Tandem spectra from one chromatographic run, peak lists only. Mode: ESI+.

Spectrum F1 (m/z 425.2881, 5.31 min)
• 425.2913 999
• 180.9952 102
• 119.0797 86
• 365.1378 78
• 288.8412 54
• 194.0520 51
• 423.2892 51
• 198.9961 46
• 342.9370 46
• 143.0272 43
• 198.1768 43
• 248.0051 43
• 345.2496 43

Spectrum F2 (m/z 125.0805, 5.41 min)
• 125.0826 999
• 115.9559 79

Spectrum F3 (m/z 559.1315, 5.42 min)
• 559.1307 999
• 357.0686 72
• 373.0996 59
• 223.0567 43
• 225.0410 33
• 371.1036 30
• 91.0535 22
• 225.0696 20
• 284.0464 20
• 80.9410 20
• 228.8908 19
• 286.0125 19
• 374.1512 19
• 124.9258 17
• 236.9673 17
• 224.0583 17
• 507.0988 17
• 557.3019 17
• 446.1203 16
• 98.0292 15
• 557.4092 15
• 468.9008 15
• 556.3011 15
• 324.9868 14
• 356.0885 14
• 179.1568 13
• 300.0759 13
• 355.0484 13

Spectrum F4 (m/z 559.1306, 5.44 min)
• 559.1331 999
• 373.0998 69
• 224.0595 58
• 372.0951 51
• 226.0621 47
• 356.0620 47
• 355.0708 40
• 225.0396 40
• 223.0634 36
• 300.0605 34
• 357.0624 33
• 374.0981 29
• 285.0146 27
• 299.0786 26
• 241.0275 23
• 261.9622 22
• 189.9666 21
• 227.0370 19
• 266.9919 19
• 375.0918 18
• 205.1240 17
• 234.1052 16
• 371.0941 16
• 392.2994 16
• 299.0212 16
• 136.0415 14
• 320.9818 14
• 416.0760 14

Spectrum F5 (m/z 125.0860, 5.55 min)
• 115.9576 999
• 116.9643 736

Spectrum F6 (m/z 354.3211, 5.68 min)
• 331.3016 999
• 354.3194 484
• 332.3067 335
• 313.2873 135
• 349.3135 129
• 76.9967 91
• 131.0846 91
• 333.2977 91
• 334.3251 73
• 352.1594 65
• 348.8836 63
• 111.1121 61
• 101.0344 57
• 117.0677 55
• 159.0002 55
• 152.1058 54
• 133.0790 52
• 352.2008 52
• 255.1347 50
• 351.3123 50
• 213.1532 48
• 226.9730 48
• 295.2777 48
• 333.8256 48
• 352.3139 48
• 253.1491 46
• 97.0970 44
• 107.0474 44

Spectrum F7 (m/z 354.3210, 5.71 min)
• 331.3042 999
• 313.2927 699
• 332.3028 290
• 147.0802 230
• 117.0707 222
• 131.0863 214
• 97.0958 192
• 77.0049 156
• 107.0447 144
• 95.0075 116
• 352.3651 103
• 121.0615 101
• 216.0365 93
• 87.0212 91
• 352.0765 91
• 333.3108 88
• 99.1122 83
• 331.8504 81
• 127.0919 76
• 103.0663 73
• 179.1053 71
• 85.0941 68
• 261.2197 68
• 79.0158 66
• 113.0708 66
• 118.0638 66
• 313.3360 66
• 227.1809 63

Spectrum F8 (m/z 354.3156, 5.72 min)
• 331.3029 999
• 332.3039 400
• 354.3133 394
• 313.2924 338
• 349.3148 248
• 95.0102 159
• 131.0838 106
• 295.2745 98
• 333.3057 98
• 314.3121 92
• 115.9630 77
• 99.1112 73
• 117.0681 71
• 147.0790 60
• 149.0951 58
• 328.9478 52
• 121.0662 50
• 123.0774 50
• 268.9688 50
• 352.0833 48
• 144.0870 44
• 161.0951 44
• 283.2492 44
• 75.0215 42
• 85.0958 42
• 265.0986 42
• 163.1099 40
• 181.0258 40

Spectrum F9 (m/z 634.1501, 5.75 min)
• 634.1533 999
• 357.0709 150
• 374.0989 100
• 224.0708 59
• 225.0421 59
• 223.0604 55
• 363.0218 54
• 371.0925 51
• 356.0733 50
• 372.0994 50
• 358.0748 49
• 301.0777 46
• 201.1264 43
• 212.0065 40
• 297.0904 40
• 287.0079 38
• 449.1010 38
• 373.0421 35
• 226.0330 33
• 258.9684 33
• 362.0367 33
• 283.0631 32
• 226.0654 31
• 285.0058 31
• 366.1634 31
• 376.0876 31
• 500.5308 31
• 630.3431 29

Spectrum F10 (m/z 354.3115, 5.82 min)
• 331.3007 999
• 313.2928 365
• 76.9982 206
• 131.0847 204
• 314.2905 179
• 147.0797 169
• 117.0675 166
• 113.0744 127
• 332.3099 112
• 352.2520 87
• 181.1469 85
• 311.2758 85
• 352.3645 82
• 83.0275 77
• 132.0816 77
• 86.0394 72
• 135.0769 72
• 189.1672 72
• 95.0127 70
• 124.0689 70
• 127.0866 70
• 312.0969 70
• 118.0663 67
• 125.0861 67
• 315.2927 67
• 295.2665 60
• 165.0684 57
• 239.2192 57

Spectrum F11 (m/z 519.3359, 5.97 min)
• 403.2379 999
• 459.3051 823
• 347.1746 722
• 291.1140 290
• 190.9000 266
• 235.0484 245
• 481.2768 211
• 460.3085 187
• 348.1796 159
• 404.2434 159
• 292.1219 124
• 309.1093 121
• 347.8340 114
• 352.8048 104
• 348.2072 100
• 481.3203 100
• 474.3265 76
• 337.1118 73
• 347.1416 73
• 405.2235 73
• 434.9702 73
• 333.0735 69
• 459.2505 69
• 515.9330 69
• 459.4895 66
• 517.3810 66
• 452.0269 62
• 299.0646 59

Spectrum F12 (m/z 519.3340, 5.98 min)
• 347.1767 999
• 459.3037 714
• 403.2407 587
• 460.3102 237
• 481.2828 226
• 404.2421 215
• 235.0498 183
• 291.1206 147
• 348.1842 138
• 482.2834 119
• 337.0959 104
• 459.2489 104
• 476.7504 96
• 461.3116 93
• 179.1096 73
• 190.9087 71
• 265.9252 68
• 459.6844 68
• 501.1000 68
• 476.7033 65
• 150.0645 62
• 243.0682 62
• 478.8601 62
• 349.1913 59
• 292.1233 56
• 270.9733 54
• 474.2514 54
• 342.0941 51

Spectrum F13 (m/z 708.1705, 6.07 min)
• 708.1685 999
• 373.1014 154
• 225.0554 131
• 358.0716 88
• 374.0938 64
• 286.0102 60
• 190.9054 56
• 287.0164 54
• 430.0875 51
• 298.1037 50
• 337.1040 50
• 361.0285 50
• 226.0628 49
• 431.0919 48
• 375.0980 45
• 301.0626 44
• 175.1305 39
• 355.0692 38
• 268.9828 37
• 282.0709 37
• 213.0927 35
• 226.0416 35
• 372.0921 35
• 448.1001 35
• 299.0605 33
• 363.0223 33
• 447.1327 33
• 190.9830 32

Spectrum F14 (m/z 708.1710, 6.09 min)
• 708.1654 999
• 357.0662 242
• 447.1227 229
• 374.1022 154
• 371.1025 129
• 223.0596 126
• 361.0257 114
• 372.1010 109
• 337.1039 101
• 299.0604 99
• 359.0232 94
• 446.1438 90
• 432.0929 86
• 448.1265 84
• 430.0875 77
• 704.4807 73
• 361.0631 64
• 151.0367 56
• 373.1150 56
• 439.2289 56
• 289.0060 54
• 298.0729 54
• 241.1396 51
• 285.0241 51
• 360.0103 51
• 227.0465 49
• 356.0703 49
• 459.0724 49

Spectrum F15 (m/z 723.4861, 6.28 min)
• 663.4507 999
• 607.4001 853
• 685.4341 694
• 664.4538 423
• 495.2642 308
• 551.3260 274
• 173.0721 174
• 552.3279 140
• 608.4001 137
• 295.1629 112
• 399.8021 106
• 174.1176 103
• 333.0681 96
• 439.2094 93
• 679.0005 87
• 407.2112 84
• 657.9795 84
• 314.2822 78
• 553.3248 78
• 665.4668 78
• 704.9762 78
• 388.7476 75
• 441.2208 75
• 459.2386 72
• 532.8913 72
• 666.4323 72
• 225.0965 65
• 403.3530 65

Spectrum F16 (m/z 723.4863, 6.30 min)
• 663.4518 999
• 664.4597 410
• 607.3898 232
• 685.4367 209
• 551.3267 207
• 495.2659 155
• 608.3997 153
• 686.4359 114
• 439.2045 75
• 665.4717 67
• 552.3183 61
• 496.2733 59
• 609.3975 54
• 383.1466 35
• 635.5935 34
• 671.2706 31
• 721.4757 30
• 133.0714 28
• 541.2451 27
• 96.9160 26
• 580.0410 26
• 386.7809 25
• 530.7086 24
• 553.3373 24
• 588.3338 24
• 306.0657 22
• 334.1780 22
• 607.3301 22

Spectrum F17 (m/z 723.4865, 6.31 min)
• 663.4538 999
• 607.3896 426
• 664.4578 425
• 685.4357 310
• 551.3312 248
• 552.3309 172
• 608.4000 165
• 495.2613 143
• 665.4576 132
• 439.2022 124
• 686.4451 88
• 383.1378 80
• 496.2739 77
• 553.3483 52
• 327.0762 41
• 190.9067 28
• 440.1978 20
• 664.3908 20
• 497.2692 19
• 554.3513 19
• 331.8535 18
• 313.1213 18
• 553.0088 17
• 385.2318 17
• 103.0321 16
• 369.1905 16
• 688.4464 15
• 697.1581 15

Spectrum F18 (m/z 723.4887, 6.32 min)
• 663.4546 999
• 664.4561 509
• 607.3926 299
• 685.4355 232
• 495.2657 210
• 551.3293 182
• 608.3951 148
• 552.3303 119
• 665.4594 110
• 496.2716 83
• 686.4390 81
• 439.2032 51
• 383.1396 21
• 553.3314 18
• 327.0749 17
• 609.4064 17
• 666.4460 16
• 251.0377 16
• 337.1028 12
• 440.2099 11
• 610.3901 11
• 497.2686 10

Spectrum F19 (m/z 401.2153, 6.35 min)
• 352.6773 999
• 353.6758 522
• 353.1801 517
• 377.9975 454
• 368.0020 292
• 368.9940 239
• 354.6763 166
• 354.1810 152
• 389.7095 136
• 373.1947 126
• 399.3323 101
• 401.2179 98
• 163.0734 96
• 190.8988 82
• 149.0535 80
• 346.9889 77
• 297.1128 72
• 353.2372 72
• 195.1012 70
• 385.0757 70
• 360.7016 68
• 399.2960 68
• 118.9608 65
• 173.0678 65
• 326.9847 65
• 338.9783 65
• 350.8438 65
• 378.9969 65

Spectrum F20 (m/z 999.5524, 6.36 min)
• 337.1053 999
• 685.4310 160
• 338.1109 156
• 686.4500 126
• 339.1155 65
• 949.0933 53
• 239.0979 48
• 288.1227 48
• 667.4636 44
• 685.4810 39
• 299.0598 37
• 614.8701 36
• 175.0524 34
• 336.9846 32
• 800.8198 32
• 353.1967 31
• 378.1185 31
• 537.0133 31
• 827.5563 31
• 979.0608 31
• 334.1988 29
• 995.0630 29
• 207.1003 27
• 660.9926 27
• 932.0054 27
• 951.8738 27

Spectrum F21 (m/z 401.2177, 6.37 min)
• 352.6793 999
• 353.6791 309
• 353.1812 267
• 354.1751 175
• 399.3108 161
• 390.2107 153
• 354.6805 113
• 163.0771 111
• 390.0089 105
• 401.2172 96
• 369.0001 90
• 337.9919 84
• 338.9865 78
• 354.2173 68
• 226.0247 66
• 379.0004 66
• 381.7016 66
• 389.7047 66
• 223.0905 64
• 353.1459 64
• 355.6764 64
• 390.7033 64
• 83.0155 62
• 367.9943 62
• 173.0731 60
• 378.0100 60
• 189.1606 58
• 357.9916 58

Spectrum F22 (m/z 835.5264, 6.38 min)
• 173.0759 999
• 755.3371 164
• 757.3464 122
• 174.0828 92
• 492.7776 70
• 663.4494 63
• 221.9512 57
• 277.1505 55
• 443.3047 52
• 797.4547 52
• 174.1115 48
• 372.0969 48
• 175.0791 46
• 419.7380 42
• 833.5936 42
• 491.2808 39
• 685.4316 35

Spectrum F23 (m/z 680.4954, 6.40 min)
• 663.4531 999
• 664.4590 699
• 365.1365 442
• 607.3930 425
• 551.3296 239
• 552.3278 190
• 495.2647 172
• 439.2002 126
• 337.1034 100
• 366.1422 90
• 608.3980 82
• 496.2710 80
• 339.1108 66
• 609.3999 60
• 367.1354 56
• 608.4858 56
• 383.1357 52
• 665.4681 47
• 439.7056 40
• 458.7583 39
• 602.1202 39
• 497.2773 37
• 190.9070 34
• 618.7699 34
• 554.3156 33
• 311.1032 30
• 338.1166 30
• 431.3402 30

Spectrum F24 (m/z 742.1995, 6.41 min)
• 299.0620 999
• 359.0346 440
• 429.0862 410
• 300.0686 404
• 281.0521 356
• 355.0679 347
• 239.0951 341
• 503.1042 335
• 504.1090 326
• 505.1082 242
• 360.0310 212
• 415.0346 194
• 356.0856 176
• 431.0942 159
• 433.2998 155
• 301.0540 141
• 149.0449 132
• 282.0506 126
• 373.0779 114
• 509.3035 111
• 334.9733 108
• 167.0497 105
• 283.0689 102
• 603.5493 102
• 658.0103 102
• 533.0092 99
• 285.0052 96
• 664.4565 96

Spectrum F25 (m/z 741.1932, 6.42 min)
• 299.0620 999
• 503.1036 572
• 300.0609 442
• 429.0864 387
• 355.0694 327
• 359.0285 303
• 430.0877 259
• 415.0385 253
• 301.0569 185
• 504.1101 176
• 505.1034 170
• 344.9772 163
• 239.0941 161
• 431.0895 161
• 281.0526 142
• 225.0400 140
• 360.0316 126
• 149.0420 125
• 167.0511 123
• 506.1041 108
• 357.0668 106
• 147.0599 97
• 356.0684 95
• 240.0967 85
• 282.0558 78
• 417.0377 78
• 416.0382 72
• 285.0105 70

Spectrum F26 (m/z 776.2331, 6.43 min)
• 371.1024 999
• 355.0706 774
• 299.0605 397
• 372.1042 375
• 223.0619 321
• 356.0717 276
• 445.1140 274
• 429.0901 221
• 446.1222 185
• 359.0244 170
• 357.0677 156
• 776.2350 140
• 285.0078 138
• 300.0616 119
• 373.0896 119
• 281.0506 114
• 447.1191 111
• 341.0044 104
• 430.0930 104
• 360.0304 90
• 504.1151 87
• 297.0789 84
• 503.1090 81
• 432.0921 80
• 342.0139 77
• 224.0572 73
• 373.1230 69
• 286.0071 66

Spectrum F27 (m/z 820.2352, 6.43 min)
• 355.0676 999
• 371.0999 971
• 223.0640 548
• 429.0917 523
• 503.1058 506
• 446.1264 481
• 299.0618 450
• 359.0292 422
• 281.0480 353
• 341.0164 347
• 430.0906 333
• 373.0955 274
• 372.0983 266
• 356.0632 221
• 300.0591 187
• 225.0466 182
• 431.0869 165
• 285.0096 145
• 445.1195 145
• 301.0641 140
• 224.0663 137
• 375.1099 129
• 361.0352 126
• 357.0695 115
• 157.1082 112
• 519.1331 101
• 801.2417 101
• 541.0500 95

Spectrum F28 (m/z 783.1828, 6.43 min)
• 781.1888 999
• 783.1879 661
• 373.1039 292
• 447.1129 161
• 355.0696 129
• 124.0816 118
• 371.1040 118
• 359.0679 114
• 663.4606 103
• 357.0714 99
• 448.1193 99
• 356.0730 80
• 224.0688 78
• 446.1207 78
• 372.1122 76
• 781.2570 76
• 429.0887 74
• 745.0919 72
• 243.0106 70
• 358.0663 70
• 664.4628 66
• 374.0948 63
• 299.0677 61
• 268.9828 59
• 152.0401 57
• 301.0414 57
• 302.0843 53
• 360.9973 51

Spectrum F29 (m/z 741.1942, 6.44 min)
• 299.0616 999
• 503.1086 698
• 359.0287 463
• 281.0508 414
• 429.0884 413
• 504.1018 369
• 300.0603 344
• 415.0354 327
• 355.0698 326
• 225.0423 269
• 239.0951 223
• 167.0541 219
• 301.0612 205
• 505.1010 196
• 356.0736 169
• 430.0900 145
• 360.0341 138
• 431.0891 135
• 341.0214 119
• 149.0439 111
• 344.9793 99
• 417.0381 99
• 223.0760 76
• 295.1053 76
• 282.0523 68
• 287.0131 59
• 342.9977 59
• 361.0262 58

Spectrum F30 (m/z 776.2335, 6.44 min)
• 371.1024 999
• 355.0702 730
• 223.0612 323
• 299.0598 304
• 429.0875 256
• 356.0751 240
• 372.0953 236
• 445.1198 221
• 373.1035 217
• 297.0823 185
• 359.0308 170
• 503.1073 150
• 341.0133 140
• 357.0725 137
• 285.0087 114
• 267.0010 111
• 300.0614 108
• 360.0292 98
• 446.1215 97
• 374.0943 85
• 505.1143 85
• 225.0399 84
• 430.0793 84
• 281.0473 77
• 267.9993 70
• 224.0626 64
• 373.0735 55
• 519.1400 55

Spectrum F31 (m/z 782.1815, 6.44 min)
• 782.1876 999
• 357.0695 491
• 355.0717 371
• 445.1085 303
• 373.0945 295
• 356.0579 282
• 371.1040 248
• 374.1055 248
• 361.0228 226
• 780.2389 226
• 372.1134 213
• 359.0635 201
• 224.0632 188
• 431.0963 188
• 299.0649 184
• 663.4587 184
• 358.0685 166
• 448.1224 154
• 335.3051 145
• 338.1103 145
• 226.0596 141
• 300.0618 132
• 357.1112 128
• 430.0738 124
• 610.9456 124
• 361.0591 119
• 447.1011 119
• 766.0410 119

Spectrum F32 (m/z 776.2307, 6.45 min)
• 371.0998 999
• 355.0692 510
• 372.0985 403
• 445.1263 369
• 299.0611 291
• 429.0875 289
• 504.1105 277
• 505.1124 233
• 297.0804 208
• 446.1202 202
• 503.1035 196
• 300.0618 186
• 389.1117 186
• 223.0657 122
• 430.0864 122
• 373.0952 120
• 522.1343 109
• 359.0284 97
• 356.0652 95
• 445.0798 91
• 227.0426 85
• 167.0541 81
• 374.1003 74
• 203.1608 70
• 391.1076 68
• 225.0410 64
• 540.9857 64
• 354.9882 62

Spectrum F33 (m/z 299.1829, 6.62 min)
• 299.1816 999
• 239.1426 118
• 253.1350 78
• 133.0820 75
• 142.0837 75
• 253.0377 72
• 265.0341 72
• 151.0937 52
• 271.9212 46
• 278.8336 46

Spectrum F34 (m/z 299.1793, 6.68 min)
• 299.1807 999
• 239.1142 163
• 239.1420 122
• 256.9204 113
• 283.1841 94
• 278.9009 78
• 170.9321 75
• 162.1122 72
• 233.8917 66
• 157.0165 56
• 253.1710 50

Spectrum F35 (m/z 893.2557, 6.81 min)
• 355.0704 999
• 371.1039 813
• 429.0853 655
• 445.1178 395
• 372.0990 321
• 359.0329 286
• 299.0633 260
• 373.0808 258
• 239.0944 256
• 223.0619 230
• 221.0800 205
• 503.1115 190
• 356.0755 188
• 357.0614 184
• 447.1198 184
• 875.2429 179
• 446.1152 177
• 577.1216 167
• 374.1078 165
• 360.0299 163
• 297.0780 137
• 519.1422 137
• 281.0529 132
• 431.0887 132
• 448.1274 132
• 341.0152 125
• 430.0984 123
• 167.0514 114

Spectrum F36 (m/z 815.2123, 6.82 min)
• 355.0716 999
• 357.0721 270
• 356.0712 260
• 359.0259 181
• 299.0552 170
• 167.0527 132
• 503.0970 124
• 281.0521 119
• 240.0912 115
• 341.0244 100
• 295.0994 98
• 418.9957 85
• 360.0277 81
• 344.9777 77
• 239.0939 75
• 373.0778 75
• 241.0881 68
• 148.0378 66
• 267.0075 64
• 213.1153 60
• 222.0763 60
• 226.0436 57
• 325.6687 57
• 115.9537 55
• 285.0135 55
• 429.0918 55
• 186.9730 53
• 425.7916 53

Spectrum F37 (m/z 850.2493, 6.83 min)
• 371.1010 999
• 355.0718 794
• 359.0285 428
• 356.0742 393
• 445.1163 333
• 372.1081 325
• 429.0859 283
• 299.0640 253
• 446.1241 194
• 357.0721 186
• 223.0594 171
• 281.0504 160
• 373.1008 152
• 503.1048 106
• 431.0941 105
• 447.1147 94
• 298.0785 91
• 360.0289 82
• 341.0191 74
• 301.0602 73
• 373.0711 71
• 520.1413 71
• 282.0500 67
• 519.1388 67
• 239.0925 64
• 430.0917 64
• 297.0897 63
• 815.2156 62

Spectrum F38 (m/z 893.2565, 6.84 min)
• 355.0697 999
• 371.1021 957
• 356.0693 551
• 445.1182 528
• 373.0941 377
• 299.0634 348
• 429.0856 318
• 446.1189 295
• 503.1114 274
• 297.0831 270
• 239.0989 251
• 372.1021 245
• 447.1136 241
• 359.0275 218
• 577.1266 190
• 357.0633 185
• 430.0940 180
• 223.0597 177
• 431.0938 167
• 167.0518 165
• 505.1021 156
• 281.0508 150
• 519.1401 149
• 360.0321 147
• 285.0089 140
• 415.0352 122
• 300.0618 121
• 816.2234 119

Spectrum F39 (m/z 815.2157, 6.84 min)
• 355.0690 999
• 299.0633 486
• 356.0729 447
• 357.0697 392
• 281.0549 254
• 503.1172 237
• 239.0910 186
• 359.0399 180
• 285.0125 177
• 300.0595 171
• 358.0631 169
• 301.0563 156
• 577.1381 153
• 431.1015 142
• 266.9944 138
• 221.0837 131
• 373.0851 127
• 149.0444 116
• 430.0949 116
• 415.0163 114
• 147.0736 112
• 344.9758 112
• 429.0905 105
• 418.9917 96
• 505.1078 90
• 489.0615 88
• 608.9911 85
• 416.0462 81

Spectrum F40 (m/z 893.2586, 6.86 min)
• 371.1010 999
• 355.0671 980
• 299.0613 595
• 445.1182 521
• 372.1033 429
• 356.0696 402
• 429.0882 358
• 373.0990 295
• 430.0896 295
• 297.0805 189
• 876.2467 189
• 223.0631 172
• 503.1027 168
• 149.0403 157
• 359.0269 145
• 239.0925 136
• 266.9974 132
• 167.0518 124
• 415.0357 124
• 504.1050 124
• 577.1321 121
• 877.2621 121
• 341.0189 113
• 446.1335 113
• 281.0476 111
• 357.0631 109
• 815.2213 107
• 875.2507 107

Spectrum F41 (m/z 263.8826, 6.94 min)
• 262.1305 999
• 236.9003 170
• 252.9058 138
• 234.8972 130
• 261.1151 121
• 118.9701 107
• 237.9432 107
• 244.8850 101
• 163.0433 95
• 92.9686 86
• 235.8894 83
• 212.8745 81
• 245.8665 72
• 230.8821 69
• 211.9063 66
• 250.8625 66
• 191.8732 63
• 197.9621 63
• 218.9006 63
• 223.9877 63
• 204.1071 60
• 195.8951 52
• 117.9563 49
• 216.8840 49
• 228.9944 49
• 152.9659 46

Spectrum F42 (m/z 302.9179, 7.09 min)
• 280.8996 999
• 211.8945 173
• 298.9077 129
• 234.8894 127
• 252.9118 111
• 244.8899 109
• 262.8834 93
• 193.8819 91
• 278.8965 89
• 169.1244 79
• 209.8983 77
• 232.8791 77
• 207.0103 73
• 235.8816 73
• 207.9126 70
• 301.1230 70
• 245.8830 68
• 301.1732 68
• 219.8503 66
• 244.9549 66
• 233.8979 64
• 288.9042 57
• 161.9654 54
• 240.1035 54
• 263.8970 54
• 152.9760 52
• 177.1592 52
• 242.8947 52

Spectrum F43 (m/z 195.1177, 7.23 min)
• 195.1213 999
• 133.0804 333
• 89.0530 324
• 152.9318 254
• 170.9424 250
• 190.9542 168
• 107.0618 140
• 188.9557 134
• 151.0901 98
• 122.0903 82
• 154.9233 73
• 177.0569 73
• 133.9169 64
• 177.1051 61
• 137.8385 55

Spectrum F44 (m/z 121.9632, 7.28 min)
• 121.9615 999
• 114.9769 101
• 116.9735 88
• 110.0078 63
• 96.9347 50
• 120.0036 38
• 79.9146 36
• 83.0534 36
• 98.9356 34

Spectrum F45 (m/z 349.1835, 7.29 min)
• 349.1816 999
• 196.0642 148
• 236.8853 148
• 347.1767 124
• 284.8844 114
• 239.9133 104
• 161.1286 101
• 264.8693 84
• 221.9916 80
• 301.9250 77
• 306.8307 77
• 151.0917 74
• 133.9719 70
• 306.8973 64
• 333.0617 64
• 251.8369 60
• 114.0627 57
• 287.0808 57
• 199.1745 54
• 309.2299 54

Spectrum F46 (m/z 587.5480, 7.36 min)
• 587.5530 999
• 121.0957 51
• 579.8589 51
• 420.2674 50
• 557.9474 46
• 176.9897 44
• 514.5947 42
• 377.1632 40
• 551.0405 40
• 539.1886 39
• 186.9687 37
• 209.1066 37
• 95.0539 35
• 390.8707 35
• 453.7198 35
• 192.0725 33
• 272.0065 31
• 396.1293 31
• 585.4372 31
• 495.1555 29
• 526.8322 29
• 585.3041 29

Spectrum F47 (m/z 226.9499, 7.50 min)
• 90.9703 999
• 158.9614 305
• 161.9637 111
• 155.9576 38
• 115.9689 26
• 125.0677 23
• 184.9946 22
• 211.1238 22
• 199.1218 21
• 161.9937 20
• 185.9763 20
• 91.9747 19
• 170.0806 19
• 116.9618 18
• 152.9713 16
• 143.9512 15
• 127.0923 13
• 147.0870 13

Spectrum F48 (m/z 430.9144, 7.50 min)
• 226.9497 999
• 90.9704 227
• 158.9621 217
• 227.9565 56
• 362.9202 53
• 294.9394 50
• 217.1148 44
• 221.9041 30
• 90.9535 29
• 228.0171 23
• 310.0759 23
• 320.8707 23

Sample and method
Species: Homo sapiens
Instrument: maXis
Material: urine
Clinical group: healthy
Dataset: DrugMetabolism
